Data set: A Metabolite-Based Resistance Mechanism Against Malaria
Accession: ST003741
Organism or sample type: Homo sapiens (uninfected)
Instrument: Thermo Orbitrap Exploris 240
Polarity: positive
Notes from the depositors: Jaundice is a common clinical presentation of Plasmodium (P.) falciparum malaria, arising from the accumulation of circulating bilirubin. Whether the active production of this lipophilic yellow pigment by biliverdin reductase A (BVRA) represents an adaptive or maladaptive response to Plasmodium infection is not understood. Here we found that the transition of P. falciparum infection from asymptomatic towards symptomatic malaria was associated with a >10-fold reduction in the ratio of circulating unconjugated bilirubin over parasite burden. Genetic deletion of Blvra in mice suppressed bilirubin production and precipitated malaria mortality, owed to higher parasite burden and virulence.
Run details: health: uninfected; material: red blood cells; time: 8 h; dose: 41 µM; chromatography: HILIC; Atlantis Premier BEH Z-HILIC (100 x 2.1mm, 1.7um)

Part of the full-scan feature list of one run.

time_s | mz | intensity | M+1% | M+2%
10 | 393.3384 | 1.1e5 | - | -
43 | 680.4790 | 5.1e5 | 47 | -
43 | 663.4522 | 2.8e5 | 50 | -
43 | 628.1936 | 2.7e5 | - | -
43 | 702.2122 | 1.5e5 | 61 | 36
43 | 707.4898 | 1.3e5 | - | -
43 | 721.5054 | 1.3e5 | 50 | -
43 | 776.2308 | 7.9e4 | - | -
44 | 554.1749 | 3.2e5 | 49 | -
44 | 151.0960 | 2.2e5 | - | -
44 | 448.2898 | 2.0e5 | - | -
44 | 403.2317 | 1.9e5 | - | -
44 | 750.4058 | 1.2e5 | - | -
44 | 388.2687 | 1.0e5 | - | -
44 | 371.1004 | 1.0e5 | - | -
44 | 425.2140 | 9.3e4 | - | -
45 | 408.3676 | 6.4e5 | 27 | -
45 | 422.3642 | 2.8e5 | - | -
45 | 289.2732 | 2.1e5 | - | -
45 | 306.2999 | 1.8e5 | - | -
45 | 351.3237 | 1.4e5 | - | -
45 | 391.3524 | 1.4e5 | - | -
45 | 376.3415 | 1.3e5 | - | -
45 | 71.0844 | 1.2e5 | - | -
45 | 406.2433 | 1.1e5 | - | -
45 | 540.4460 | 1.0e5 | - | -
45 | 392.3730 | 9.6e4 | - | -
45 | 399.3075 | 8.4e4 | - | -
46 | 308.2791 | 5.9e5 | 20 | -
46 | 424.3627 | 5.8e5 | 23 | -
46 | 348.3103 | 5.5e5 | 18 | 54
46 | 322.2947 | 5.3e5 | 23 | -
46 | 366.3207 | 4.5e5 | 16 | -
46 | 305.2682 | 3.8e5 | - | -
46 | 512.4148 | 3.2e5 | 22 | -
46 | 468.3884 | 3.1e5 | 34 | -
46 | 392.3365 | 2.5e5 | - | -
46 | 482.4043 | 2.4e5 | - | -
46 | 363.3099 | 2.4e5 | 31 | -
46 | 452.3940 | 1.9e5 | - | -
46 | 556.4407 | 1.9e5 | 42 | -
46 | 406.3882 | 1.9e5 | - | -
46 | 84.0806 | 1.8e5 | - | -
46 | 600.4671 | 1.7e5 | 44 | -
46 | 349.2942 | 1.7e5 | - | -
46 | 433.1988 | 1.4e5 | - | -
46 | 584.4721 | 1.3e5 | - | -
46 | 410.3468 | 1.3e5 | - | -
46 | 273.2210 | 1.2e5 | - | -
46 | 644.4923 | 1.2e5 | - | -
46 | 408.3313 | 1.1e5 | - | -
46 | 396.3316 | 1.0e5 | - | -
46 | 347.3153 | 1.0e5 | - | -
46 | 614.4825 | 9.9e4 | - | -
46 | 301.1542 | 9.9e4 | - | -
46 | 464.2481 | 9.5e4 | - | -
46 | 484.3470 | 9.4e4 | - | -
46 | 296.2580 | 9.3e4 | - | -
46 | 282.2787 | 8.6e4 | - | -
46 | 542.3888 | 8.2e4 | - | -
46 | 356.2787 | 7.9e4 | - | -
46 | 85.0998 | 7.9e4 | - | -
46 | 357.2395 | 7.8e4 | - | -
46 | 306.3059 | 7.5e4 | - | -
46 | 112.0948 | 7.3e4 | - | -
46 | 298.2735 | 6.3e4 | - | -
46 | 392.2268 | 6.1e4 | - | -
47 | 119.0833 | 6.2e5 | 12 | -
47 | 441.2070 | 5.3e5 | 29 | -
47 | 457.2375 | 5.0e5 | - | -
47 | 119.0853 | 4.9e5 | 15 | -
47 | 764.5294 | 4.7e5 | 40 | -
47 | 397.2003 | 4.4e5 | 24 | -
47 | 352.3053 | 3.5e5 | - | -
47 | 135.0801 | 3.5e5 | - | -
47 | 446.2529 | 3.4e5 | 41 | -
47 | 291.2525 | 3.0e5 | - | -
47 | 135.0779 | 3.0e5 | - | -
47 | 514.3150 | 2.4e5 | 40 | -
47 | 364.3052 | 1.9e5 | - | -
47 | 334.2950 | 1.7e5 | - | -
47 | 558.4202 | 1.6e5 | - | -
47 | 108.0602 | 1.5e5 | - | -
47 | 544.3623 | 1.4e5 | - | -
47 | 478.3205 | 1.4e5 | - | -
47 | 331.2837 | 1.3e5 | - | -
47 | 426.3055 | 1.1e5 | - | -
47 | 867.3695 | 1.0e5 | - | -
47 | 570.4566 | 1.0e5 | - | -
47 | 463.1890 | 1.0e5 | - | -
47 | 368.2635 | 9.6e4 | - | -
47 | 335.2787 | 9.5e4 | - | -
47 | 103.8034 | 9.2e4 | - | -
47 | 474.2839 | 8.5e4 | - | -
47 | 364.2326 | 8.4e4 | - | -
47 | 751.4091 | 7.9e4 | - | -
47 | 514.2962 | 7.7e4 | - | -
47 | 420.3312 | 7.7e4 | - | -
47 | 222.1485 | 6.0e4 | - | -
48 | 500.3784 | 5.0e5 | 22 | -
48 | 254.1019 | 4.1e5 | - | -
48 | 178.0860 | 3.3e5 | - | -
48 | 504.2752 | 3.2e5 | 22 | -
48 | 625.1775 | 3.0e5 | 41 | 68
48 | 295.1171 | 2.9e5 | - | -
48 | 479.1627 | 2.7e5 | 33 | -
48 | 294.2270 | 2.3e5 | - | -
48 | 485.2445 | 2.3e5 | - | -
48 | 499.2600 | 2.2e5 | 27 | -
48 | 502.2791 | 2.1e5 | 47 | -
48 | 208.0965 | 1.9e5 | - | -
48 | 277.2005 | 1.4e5 | - | -
48 | 171.1377 | 1.3e5 | - | -
48 | 115.0680 | 1.2e5 | - | -
48 | 476.2441 | 1.2e5 | - | -
48 | 440.2109 | 1.2e5 | - | -
48 | 854.4272 | 1.1e5 | - | -
48 | 272.2580 | 1.0e5 | - | -
48 | 600.4257 | 8.7e4 | - | -
48 | 320.2790 | 6.5e4 | - | -
49 | 269.1281 | 5.8e5 | 23 | -
49 | 80.0493 | 5.0e5 | - | -
49 | 387.1795 | 4.0e5 | - | -
49 | 382.2792 | 2.2e5 | - | -
49 | 271.1074 | 1.7e5 | - | -
49 | 435.2115 | 1.2e5 | - | -
49 | 547.2179 | 1.1e5 | - | -
49 | 322.2581 | 9.1e4 | - | -
49 | 338.2532 | 6.9e4 | - | -
50 | 367.2683 | 4.2e5 | 18 | -
50 | 228.1954 | 4.1e5 | - | -
50 | 665.2442 | 3.6e5 | 35 | -
50 | 182.1536 | 3.1e5 | - | -
50 | 480.2122 | 2.7e5 | - | -
50 | 82.0649 | 2.6e5 | - | -
50 | 255.1124 | 2.6e5 | - | -
50 | 392.2175 | 2.3e5 | - | -
50 | 359.1595 | 1.9e5 | - | -
50 | 324.2376 | 1.6e5 | - | -
50 | 214.1797 | 1.4e5 | - | -
50 | 629.1730 | 1.3e5 | - | -
50 | 542.2492 | 1.3e5 | - | -
50 | 448.1859 | 1.2e5 | - | -
50 | 369.1417 | 9.7e4 | - | -
50 | 198.1121 | 9.7e4 | - | -
50 | 183.0777 | 8.0e4 | - | -
50 | 412.3265 | 6.8e4 | - | -
50 | 675.3008 | 6.8e4 | - | -
51 | 326.2531 | 6.1e5 | 18 | -
51 | 375.1544 | 5.8e5 | 24 | -
51 | 184.0965 | 4.5e5 | - | -
51 | 272.1125 | 4.4e5 | - | -
51 | 244.1903 | 3.7e5 | - | -
51 | 194.0808 | 3.3e5 | - | -
51 | 152.0703 | 2.7e5 | - | -
51 | 354.2845 | 1.7e5 | - | -
51 | 481.2167 | 1.6e5 | - | -
51 | 657.2541 | 1.5e5 | - | -
51 | 389.1702 | 1.3e5 | - | -
51 | 207.1588 | 1.3e5 | - | -
51 | 478.1963 | 1.2e5 | - | -
51 | 331.2086 | 1.0e5 | - | -
51 | 370.2794 | 9.6e4 | - | -
51 | 641.2594 | 9.5e4 | - | -
51 | 391.1859 | 9.1e4 | - | -
51 | 510.2227 | 8.8e4 | - | -
51 | 466.1966 | 8.6e4 | - | -
51 | 673.2855 | 8.1e4 | - | -
51 | 436.1859 | 7.2e4 | - | -
51 | 226.1798 | 3.6e5 | - | -
51 | 479.2046 | 2.0e5 | - | -
51 | 200.1641 | 1.5e5 | - | -
51 | 300.1073 | 1.4e5 | - | -
51 | 508.2067 | 1.2e5 | - | -
51 | 624.1694 | 9.4e4 | - | -
51 | 302.1957 | 7.2e4 | - | -
51 | 627.2434 | 6.8e4 | - | -
52 | 377.1700 | 4.5e5 | - | -
52 | 316.1174 | 2.6e5 | - | -
52 | 296.2426 | 2.6e5 | - | -
52 | 540.2329 | 2.4e5 | - | -
52 | 299.1385 | 2.3e5 | 25 | -
52 | 496.2069 | 1.7e5 | - | -
52 | 295.2109 | 1.6e5 | - | -
52 | 273.1668 | 1.5e5 | - | -
52 | 471.1750 | 1.5e5 | - | -
52 | 599.2490 | 1.4e5 | - | -
52 | 287.1385 | 1.1e5 | - | -
52 | 440.2385 | 1.0e5 | - | -
52 | 230.1747 | 1.0e5 | - | -
52 | 356.2636 | 9.8e4 | - | -
52 | 556.2255 | 8.6e4 | - | -
53 | 317.1126 | 5.7e5 | - | -
53 | 242.1019 | 5.1e5 | - | -
53 | 331.1646 | 4.7e5 | - | -
53 | 172.1329 | 3.8e5 | - | -
53 | 409.1596 | 2.4e5 | - | -
53 | 240.0863 | 2.0e5 | - | -
53 | 454.3881 | 1.8e5 | - | -
53 | 349.1387 | 1.6e5 | - | -
